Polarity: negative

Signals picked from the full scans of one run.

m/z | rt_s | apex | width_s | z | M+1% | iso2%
310.769 | 12 | 4.5e1 | 9 | - | - | -
158.886 | 17 | 8.5e1 | 40 | - | - | -
308.771 | 17 | 7.1e1 | 35 | - | - | -
303.776 | 21 | 4.4e1 | 9 | - | - | -
361.699 | 24 | 4.4e1 | 11 | - | - | -
366.722 | 27 | 4.4e1 | 11 | - | - | -
310.769 | 32 | 3.7e1 | 14 | - | - | -
304.775 | 33 | 8.6e1 | 15 | - | - | -
306.774 | 33 | 6.9e1 | 20 | - | - | -
307.775 | 33 | 6.6e1 | 5 | - | - | -
362.711 | 33 | 4.8e1 | 16 | - | - | -
303.771 | 38 | 4.6e1 | 27 | - | - | -
288.922 | 43 | 1.1e3 | 5 | 1 | 27 | -
402.901 | 43 | 8.7e2 | 4 | 1 | 38 | -
516.879 | 43 | 7.1e2 | 4 | - | - | -
418.878 | 43 | 6.7e2 | 4 | - | - | -
532.854 | 43 | 6.3e2 | 4 | - | - | -
304.902 | 43 | 5.8e2 | 5 | - | - | -
274.947 | 43 | 5.6e2 | 4 | - | - | -
273.951 | 43 | 5.2e2 | 4 | - | - | -
174.947 | 43 | 4.1e2 | 6 | - | - | -
548.833 | 43 | 4.0e2 | 4 | - | - | -
386.925 | 43 | 3.4e2 | 4 | - | - | -
662.806 | 43 | 3.2e2 | 4 | - | - | -
534.853 | 43 | 3.0e2 | 4 | - | - | -
678.786 | 43 | 1.9e2 | 4 | - | - | -
146.954 | 43 | 1.5e2 | 5 | - | - | -
130.977 | 43 | 1.4e2 | 5 | - | - | -
114.984 | 43 | 1.1e2 | 5 | - | - | -
329.918 | 43 | 1.0e2 | 4 | - | - | -
262.924 | 43 | 8.3e1 | 4 | - | - | -
344.889 | 43 | 7.8e1 | 4 | - | - | -
508.853 | 43 | 5.7e1 | 4 | - | - | -
102.984 | 43 | 5.3e1 | 4 | - | - | -
434.856 | 44 | 2.4e2 | 4 | - | - | -
158.970 | 45 | 5.2e2 | 6 | - | - | -
333.046 | 50 | 6.5e2 | 5 | 1 | 13 | -
259.013 | 50 | 2.0e2 | 4 | - | - | -
128.030 | 50 | 1.1e2 | 4 | - | - | -
162.932 | 51 | 1.9e2 | 4 | - | - | -
